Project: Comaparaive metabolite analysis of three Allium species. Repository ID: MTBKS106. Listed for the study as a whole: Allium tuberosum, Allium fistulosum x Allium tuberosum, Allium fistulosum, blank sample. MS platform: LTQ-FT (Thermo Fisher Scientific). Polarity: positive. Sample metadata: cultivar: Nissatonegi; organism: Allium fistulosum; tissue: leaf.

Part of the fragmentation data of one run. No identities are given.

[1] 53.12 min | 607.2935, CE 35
mz	int
547.323	100
548.292	26
575.336	7
395.202	4
579.286	3
473.370	2
576.446	1
515.233	1

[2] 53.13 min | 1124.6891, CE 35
mz	int
1066.603	100
1065.668	73
1106.629	26
1105.631	18
1067.587	6
994.669	5
995.598	5
1096.636	3
1038.705	3
1095.692	3
863.466	3
864.601	2
1037.605	2
1062.797	2
899.590	2
1107.703	1
949.624	1
898.541	1
1061.778	1

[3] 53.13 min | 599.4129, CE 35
mz	int
507.354	100
581.370	29
221.100	10
441.246	9
364.296	7
281.319	6
391.472	4
233.223	4
209.074	4
377.222	4
207.224	3
415.276	3
423.407	3
489.390	3
299.214	3
563.414	3
401.422	3
223.148	3
347.257	3
359.341	3
197.229	3
493.291	3

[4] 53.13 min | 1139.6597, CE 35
mz	int
1081.614	100
1121.546	42
1082.569	7
1053.551	4
1010.581	4
1111.667	4
1122.691	3
914.467	2

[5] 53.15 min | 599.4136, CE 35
mz	int
507.335	100
581.419	31
221.265	11
281.177	6
563.477	5
441.439	5
364.372	5
377.317	5
489.338	4
415.380	4
237.159	4
391.389	4
493.359	4
209.169	4
247.258	4
299.243	4
365.277	3
223.187	3
289.239	3
271.164	3
373.323	2
401.320	2

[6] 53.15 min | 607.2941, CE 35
mz	int
547.285	100
548.345	28
575.278	6
395.292	5
579.347	2
576.352	2
473.227	2
515.299	1
461.330	1

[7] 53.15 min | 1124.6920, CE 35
mz	int
1066.644	100
1065.625	71
1106.679	26
1105.667	16
995.595	8
994.573	7
1067.723	6
1038.622	4
1096.728	3
1095.745	3
1037.597	3
863.433	2
1062.631	2
899.509	1
949.720	1
898.445	1
1107.844	1

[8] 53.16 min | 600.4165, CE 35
mz	int
507.342	100
581.367	49
508.387	36
582.435	18
221.129	16
563.392	8
441.302	7
377.193	7
207.206	6
233.153	6
391.376	6
237.203	6
365.324	5
493.347	5
209.220	5
299.263	5
359.340	5
281.269	4
415.209	4
364.284	4
489.424	4
287.301	4

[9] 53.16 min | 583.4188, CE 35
mz	int
491.367	100
565.439	18
221.193	14
425.266	8
399.368	5
375.263	4
477.319	4
377.356	4
385.370	4
207.203	3
547.389	3
209.198	3
247.282	3
357.308	3
364.373	2
203.137	2
261.066	2
275.147	2
438.305	2
287.255	2
390.336	2
249.223	2

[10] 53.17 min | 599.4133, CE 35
mz	int
507.281	100
581.375	28
221.182	15
563.437	7
281.288	6
364.265	6
441.340	5
391.351	5
209.103	4
299.277	4
493.346	4
415.304	4
377.207	4
401.293	4
207.230	4
275.188	3
223.249	3
359.295	3
235.275	3
259.240	3
247.163	3
373.328	3

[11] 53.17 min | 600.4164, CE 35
mz	int
507.295	100
581.359	44
508.299	35
221.147	15
582.378	15
441.391	8
563.419	8
377.302	7
391.351	7
233.200	6
364.301	6
207.130	6
493.347	5
281.248	5
401.366	5
299.262	4
489.371	4
247.234	4
365.261	4
373.266	4
223.204	4
564.406	4

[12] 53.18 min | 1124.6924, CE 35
mz	int
1066.580	100
1065.636	73
1106.644	25
1105.621	16
995.575	7
1067.562	6
994.602	6
1096.667	4
1038.688	3
1037.757	3
864.491	3
863.499	2
1095.615	2
899.577	1
949.641	1
898.509	1
1061.834	1

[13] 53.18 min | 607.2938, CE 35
mz	int
547.315	100
548.331	27
575.279	6
395.248	6
579.279	3
576.414	2
473.346	2
515.309	1
461.336	1
578.223	1

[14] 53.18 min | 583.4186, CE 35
mz	int
491.346	100
565.373	22
221.086	15
425.294	12
399.344	7
385.418	5
375.316	5
477.465	4
209.074	4
547.465	4
357.342	4
275.234	4
377.211	3
261.291	3
265.162	3
291.191	3
364.295	3
247.265	3
203.233	2
283.123	2
233.216	2
223.207	2

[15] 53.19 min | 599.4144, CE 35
mz	int
507.298	100
581.343	28
221.137	14
563.450	6
281.203	6
441.376	6
489.418	5
415.298	5
209.207	4
233.151	4
377.200	4
493.410	4
299.325	4
207.160	4
391.370	4
364.250	3
237.188	3
423.313	3
273.289	3
365.275	3
285.313	2
247.200	2

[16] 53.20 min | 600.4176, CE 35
mz	int
507.325	100
581.364	50
508.382	42
221.117	17
582.406	16
563.370	8
441.238	7
209.241	6
391.357	5
493.344	5
364.299	5
365.298	5
287.299	5
281.277	5
359.161	4
299.293	4
489.322	4
564.418	4
233.260	4
203.109	4
401.242	3
525.538	3

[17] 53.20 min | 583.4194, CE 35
mz	int
491.333	100
565.419	25
221.120	15
425.293	12
399.430	8
385.364	5
377.348	5
375.317	4
547.460	4
477.285	4
207.191	3
209.184	3
509.354	3
364.176	3
275.292	3
247.209	3
261.200	3
283.252	3
409.243	3
197.237	3
357.414	3
233.147	3

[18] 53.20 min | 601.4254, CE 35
mz	int
508.382	100
582.380	68
507.527	30
509.424	22
583.396	14
221.092	13
564.319	12
442.370	9
222.250	6
365.246	6
392.340	6
378.277	5
237.206	5
300.258	4
207.239	4
494.327	4
209.196	4
377.395	4
208.205	4
391.311	4
364.318	4
441.439	4

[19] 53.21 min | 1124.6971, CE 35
mz	int
1066.686	100
1065.857	49
1106.671	27
1105.757	11
1067.694	9
995.573	7
1038.641	5
1096.641	3
864.435	2
994.560	2
1062.702	2
1037.555	2
863.564	2
899.552	1
949.760	1
1107.659	1
898.601	1
1095.573	1

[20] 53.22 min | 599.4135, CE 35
mz	int
507.305	100
581.458	27
221.110	12
563.424	7
441.336	6
281.193	5
377.221	5
415.273	5
209.231	4
391.285	4
237.219	4
493.468	4
364.253	3
299.328	3
233.219	3
247.232	3
273.230	3
263.062	3
373.356	3
223.228	3
359.184	3
489.473	3

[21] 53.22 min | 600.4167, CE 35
mz	int
507.336	100
581.356	47
508.404	42
221.158	20
582.402	18
441.323	8
377.317	8
563.405	7
299.247	7
359.221	6
281.244	6
209.229	5
237.277	5
391.267	5
364.266	5
489.408	4
233.177	4
415.673	4
564.260	4
207.046	4
247.116	4
365.289	4

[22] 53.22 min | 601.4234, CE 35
mz	int
508.349	100
582.378	75
507.412	26
509.326	21
583.472	15
564.383	14
221.113	13
222.222	9
365.290	6
442.315	6
494.364	5
392.391	5
282.249	5
378.234	5
526.357	5
209.216	5
233.198	4
416.323	4
490.335	4
360.281	4
299.169	4
364.363	3

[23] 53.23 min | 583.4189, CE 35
mz	int
491.309	100
565.413	25
221.134	19
425.321	9
375.389	7
209.164	6
399.315	6
477.421	5
385.365	5
377.330	5
547.420	5
283.199	4
364.236	4
207.121	4
247.227	4
261.222	3
235.198	3
349.239	3
195.194	3
291.274	3
211.156	2
287.243	2

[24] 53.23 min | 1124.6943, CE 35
mz	int
1066.656	100
1065.687	84
1106.670	26
1105.655	19
995.631	7
994.616	7
1067.692	5
1038.662	4
1096.607	4
1095.591	3
863.603	3
1037.662	3
864.558	2
898.641	2
1062.797	2
1107.604	2
949.585	1
1061.777	1
899.644	1

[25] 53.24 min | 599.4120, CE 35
mz	int
507.353	100
581.450	26
221.212	11
489.393	7
563.358	6
441.451	6
281.315	6
377.385	5
207.260	5
391.323	5
493.424	5
209.245	5
415.323	4
299.225	4
233.285	4
237.215	3
364.307	3
203.118	3
525.292	3
259.153	3
225.177	2
289.291	2

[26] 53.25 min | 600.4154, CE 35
mz	int
507.311	100
581.369	50
508.380	35
582.353	18
221.143	16
563.411	9
377.280	8
281.202	7
441.342	7
233.297	5
415.399	5
493.343	5
564.488	5
489.356	5
364.346	4
299.163	4
359.182	4
207.223	4
287.272	4
391.410	4
259.297	4
203.165	4

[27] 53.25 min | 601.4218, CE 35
mz	int
508.341	100
582.393	73
509.310	33
507.313	21
583.466	18
221.040	13
564.409	11
222.230	8
392.386	6
526.370	6
378.296	5
282.256	5
365.269	5
374.331	5
490.384	5
360.264	4
287.195	4
494.382	4
299.316	4
274.314	4
442.391	4
207.186	4

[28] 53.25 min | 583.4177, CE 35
mz	int
491.404	100
565.324	32
221.113	18
425.361	12
399.268	9
547.543	8
209.223	5
375.379	5
377.336	5
477.404	5
385.326	4
207.263	4
247.182	4
409.385	4
249.204	3
349.327	3
289.336	3
283.318	3
287.294	3
430.302	3
438.488	3
261.216	2

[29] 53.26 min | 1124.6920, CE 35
mz	int
1066.624	100
1065.731	50
1106.680	28
1105.613	8
995.603	7
1067.665	7
1096.738	4
994.489	4
1038.728	3
1062.745	2
1107.660	2
1037.697	2
1095.779	2
863.343	2
899.628	2
864.403	1
949.654	1

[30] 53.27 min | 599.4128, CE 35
mz	int
507.332	100
581.390	28
221.099	13
441.238	8
281.342	6
415.316	6
489.333	6
207.228	6
233.262	5
563.376	5
493.350	5
364.312	5
377.215	5
209.219	4
401.223	4
299.269	3
391.325	3
373.356	3
525.427	3
273.080	3
237.209	3
225.167	3

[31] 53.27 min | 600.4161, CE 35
mz	int
507.312	100
581.387	51
508.420	47
221.197	16
582.356	15
364.308	7
563.353	7
441.294	6
209.250	6
377.226	6
493.206	6
365.335	5
299.214	5
281.310	5
237.142	5
207.143	5
391.336	5
203.215	5
223.151	4
373.329	4
415.288	4
287.238	4

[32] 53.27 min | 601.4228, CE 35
mz	int
508.342	100
582.366	70
509.324	37
507.554	31
583.368	17
564.378	13
221.071	12
222.227	9
442.419	8
378.273	7
392.251	7
365.277	6
494.346	5
490.486	5
526.360	5
565.460	5
282.272	5
206.980	4
416.278	4
287.316	4
366.288	3
208.189	3

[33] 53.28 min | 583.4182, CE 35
mz	int
491.442	100
565.448	29
221.222	16
425.395	13
247.280	6
547.365	6
375.344	6
385.208	5
207.139	5
399.301	5
275.159	5
377.387	4
564.749	4
364.247	4
209.264	4
359.320	3
203.226	3
195.192	3
357.392	3
283.151	3
477.334	3
197.230	3

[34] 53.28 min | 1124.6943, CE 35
mz	int
1066.663	100
1065.674	59
1106.668	25
1105.648	12
995.669	7
1067.687	6
994.581	5
1038.677	4
1096.624	3
1037.657	3
1107.698	2
864.475	2
1095.616	2
863.456	1
1062.653	1
899.472	1
1022.508	1

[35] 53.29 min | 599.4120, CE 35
mz	int
507.405	100
581.364	34
221.110	12
281.252	8
441.375	7
563.407	6
364.305	5
233.161	4
207.205	4
237.179	4
415.261	4
391.254	4
273.163	4
489.423	3
209.239	3
377.220	3
373.205	3
401.355	3
299.182	3
223.175	3
359.267	3
225.224	3

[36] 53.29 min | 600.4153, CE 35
mz	int
507.331	100
581.361	39
508.383	29
582.424	17
221.131	16
563.413	8
441.279	7
364.242	7
377.235	7
281.123	7
493.377	5
209.132	5
207.188	5
299.266	4
233.263	4
415.374	4
359.270	4
237.263	3
401.419	3
373.324	3
391.431	3
489.282	3

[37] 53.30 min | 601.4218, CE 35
mz	int
508.352	100
582.383	79
507.525	36
509.335	23
583.435	20
221.125	11
564.429	11
222.165	8
442.320	8
490.407	8
378.219	7
365.335	5
207.156	5
360.347	5
282.234	4
392.215	4
286.244	4
300.346	4
391.303	4
494.443	4
299.249	4
441.248	4

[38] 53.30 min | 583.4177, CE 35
mz	int
491.312	100
565.388	38
221.202	15
425.319	10
375.296	9
399.354	9
385.247	7
547.520	7
477.423	5
247.141	5
285.244	4
299.234	4
283.320	4
409.297	3
235.173	3
287.329	3
249.197	3
403.359	3
197.150	3
233.293	3
183.211	3
377.285	3

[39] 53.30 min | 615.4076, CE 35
mz	int
523.310	100
597.442	89
286.217	32
221.182	16
377.252	12
541.483	12
579.362	12
505.311	10
459.243	8
287.155	8
297.148	8
259.056	8
441.230	8
285.208	7
271.051	7
329.281	7
389.411	7
251.269	6
237.213	6
407.411	6
312.289	6
325.328	5

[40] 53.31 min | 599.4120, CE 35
mz	int
507.285	100
581.400	25
221.266	12
563.387	8
441.436	7
281.235	7
489.505	5
209.100	5
377.290	5
233.161	5
364.284	5
223.244	5
299.244	5
493.461	4
207.147	4
415.273	4
235.153	3
391.236	3
273.232	3
289.192	2
373.299	2
259.286	2

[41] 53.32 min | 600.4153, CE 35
mz	int
507.390	100
581.372	48
508.438	39
582.433	18
221.247	16
281.306	8
441.309	7
365.442	7
377.349	7
489.412	6
563.460	6
359.349	5
207.115	5
233.219	4
391.473	4
209.232	4
564.466	4
493.279	4
364.302	4
299.189	4
401.319	3
235.254	3

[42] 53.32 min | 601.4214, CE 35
mz	int
508.316	100
582.371	65
507.349	20
509.272	17
583.410	16
221.149	12
564.422	11
222.219	7
442.340	7
494.372	5
365.263	5
392.398	5
378.414	4
209.249	4
377.318	4
360.325	4
391.358	3
526.373	3
441.467	3
234.244	3
364.199	3
374.264	3

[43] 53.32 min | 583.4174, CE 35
mz	int
491.342	100
565.388	39
221.122	16
425.414	10
399.380	7
375.356	7
547.465	7
209.252	6
385.204	5
283.275	5
509.381	5
377.220	4
247.165	4
235.280	4
477.464	4
261.214	3
223.208	3
233.205	3
299.178	3
183.225	3
527.450	3
207.183	3

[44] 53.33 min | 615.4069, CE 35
mz	int
523.380	100
597.395	68
286.262	20
221.118	20
505.402	13
541.525	13
233.191	9
377.339	8
289.357	8
312.277	8
271.229	6
579.382	6
503.315	6
459.346	5
441.374	5
225.271	5
335.262	5
453.369	5
517.472	5
287.285	5
285.264	5
315.193	4

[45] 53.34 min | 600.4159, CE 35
mz	int
507.290	100
581.361	55
508.364	53
582.356	21
221.096	18
441.314	10
281.226	8
563.303	8
377.281	8
391.266	7
233.221	6
207.182	5
299.314	5
247.208	5
359.376	4
489.356	4
564.382	4
415.378	4
259.216	4
209.207	4
442.249	4
286.176	3

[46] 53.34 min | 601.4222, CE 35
mz	int
508.332	100
582.385	71
509.347	31
507.462	28
583.371	19
564.479	12
221.131	11
222.268	9
442.357	7
392.312	7
365.262	7
223.242	6
209.215	5
203.223	5
494.459	5
237.250	5
526.429	4
377.447	4
490.576	4
207.191	4
235.254	4
378.404	4

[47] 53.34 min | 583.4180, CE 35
mz	int
491.323	100
565.361	39
221.097	18
425.315	10
547.321	7
207.168	6
209.153	6
375.270	6
399.241	5
377.235	5
477.333	4
203.102	4
385.386	4
247.069	4
235.097	4
261.256	4
287.246	4
223.182	3
249.262	3
364.376	3
275.285	3
291.286	3

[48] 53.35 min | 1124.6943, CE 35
mz	int
1066.632	100
1065.727	57
1106.639	26
1105.610	10
995.600	7
1067.734	7
1096.693	4
994.591	4
1038.705	3
1062.676	3
1037.662	2
1107.714	2
864.526	2
1095.614	2
863.381	1
899.615	1
949.010	1
898.584	1

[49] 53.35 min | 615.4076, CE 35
mz	int
597.430	100
523.416	98
286.184	31
541.365	18
221.217	18
389.392	17
505.355	16
233.173	9
343.385	9
259.310	9
531.431	9
357.273	9
312.298	9
579.527	9
407.175	8
287.275	8
459.361	8
561.520	8
365.389	8
335.331	8
517.383	7
337.234	7

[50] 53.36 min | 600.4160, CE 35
mz	int
507.326	100
581.418	52
508.439	38
582.390	23
221.190	19
563.365	9
377.242	8
441.283	8
364.323	7
489.363	6
493.379	6
391.334	6
209.233	5
299.128	5
247.260	5
525.297	4
359.279	4
237.209	4
281.303	4
207.170	4
365.409	4
223.277	4

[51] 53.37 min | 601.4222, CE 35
mz	int
508.322	100
582.369	64
507.283	22
509.392	18
583.464	17
221.188	12
564.386	12
222.179	8
490.435	6
442.388	5
392.403	5
209.206	5
378.338	5
365.245	4
282.272	4
377.343	4
300.278	4
494.363	4
281.290	4
207.228	4
418.347	4
526.386	4

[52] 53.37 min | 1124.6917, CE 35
mz	int
1066.639	100
1065.655	50
1106.676	23
1105.705	12
995.639	8
1067.542	6
994.629	5
1038.677	5
1096.682	3
1062.820	2
864.469	2
1037.551	2
863.508	2
1095.594	1
949.604	1
899.604	1
1107.722	1
898.570	1

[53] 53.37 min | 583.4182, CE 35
mz	int
491.323	100
565.535	32
221.075	15
425.369	9
375.294	8
547.363	7
247.148	6
564.867	6
477.341	6
377.241	5
399.205	4
357.385	4
209.115	4
385.418	4
403.352	4
299.180	4
235.262	3
427.183	3
283.250	3
389.323	3
197.225	3
223.269	3

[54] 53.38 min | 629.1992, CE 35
mz	int
415.325	100
611.196	38
612.266	14
582.435	11
610.120	10
596.847	9
416.047	8
275.145	7
596.127	6
371.205	6
490.491	6
265.202	6
327.157	6
344.954	5
516.733	5
426.668	4
556.808	4
507.480	4
526.542	4
593.654	4
434.748	3
575.695	3

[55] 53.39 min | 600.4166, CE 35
mz	int
507.342	100
581.388	45
508.307	38
221.155	18
582.352	17
377.240	9
441.250	8
563.410	7
281.211	7
209.236	6
364.271	6
391.331	6
299.246	5
489.386	5
493.352	5
233.198	5
365.246	5
207.263	4
373.432	4
259.215	4
359.316	4
223.190	4

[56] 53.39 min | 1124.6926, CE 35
mz	int
1066.616	100
1065.617	84
1106.638	27
1105.617	18
995.541	7
994.534	7
1067.605	5
1096.723	4
1038.692	4
863.414	3
1037.674	3
1095.583	2
864.542	2
1062.644	2
1107.699	1
949.630	1
898.505	1
899.526	1

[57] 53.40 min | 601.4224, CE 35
mz	int
508.356	100
582.384	65
507.428	21
509.434	18
583.465	15
221.168	12
564.348	10
222.223	8
378.205	6
442.352	6
494.425	6
490.334	6
209.230	5
365.284	5
233.175	5
392.224	5
281.221	4
360.322	4
282.262	4
526.515	4
210.165	4
391.306	3

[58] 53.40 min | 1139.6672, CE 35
mz	int
1081.635	100
1121.651	36
1082.733	8
1010.568	5
1122.704	3
1111.635	2
1053.523	2
914.531	2

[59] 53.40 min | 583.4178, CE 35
mz	int
491.347	100
565.480	38
221.150	15
425.295	10
547.403	9
209.207	7
377.184	7
477.264	6
375.377	6
247.212	6
490.715	6
275.189	5
207.205	5
399.324	5
409.458	5
385.267	5
564.488	5
379.320	4
509.437	4
443.317	4
357.286	4
285.178	4

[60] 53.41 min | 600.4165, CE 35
mz	int
507.332	100
581.382	46
508.332	30
582.407	17
221.147	17
441.305	10
563.394	8
365.273	7
208.986	7
299.235	6
377.130	6
207.136	6
233.113	6
391.365	6
364.281	5
489.375	5
281.220	5
415.224	5
493.367	4
401.299	4
359.266	4
223.160	4

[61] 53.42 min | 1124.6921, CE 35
mz	int
1066.642	100
1065.651	33
1106.725	24
1105.763	7
995.634	7
1067.602	6
1038.650	4
994.683	4
1096.605	4
864.633	2
1037.705	1
949.781	1
1095.624	1
863.609	1

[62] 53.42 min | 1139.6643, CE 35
mz	int
1081.555	100
1121.594	39
1082.603	8
1010.524	4
1053.589	3
1122.591	3
1111.773	2
914.481	1
879.437	1

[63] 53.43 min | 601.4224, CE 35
mz	int
508.321	100
582.346	68
507.282	22
583.396	22
509.439	17
221.137	16
222.204	10
564.521	10
392.335	7
365.339	6
378.391	6
442.300	6
207.266	5
494.409	5
526.391	5
237.213	5
490.488	5
565.460	5
209.188	4
360.266	4
223.202	4
364.334	4
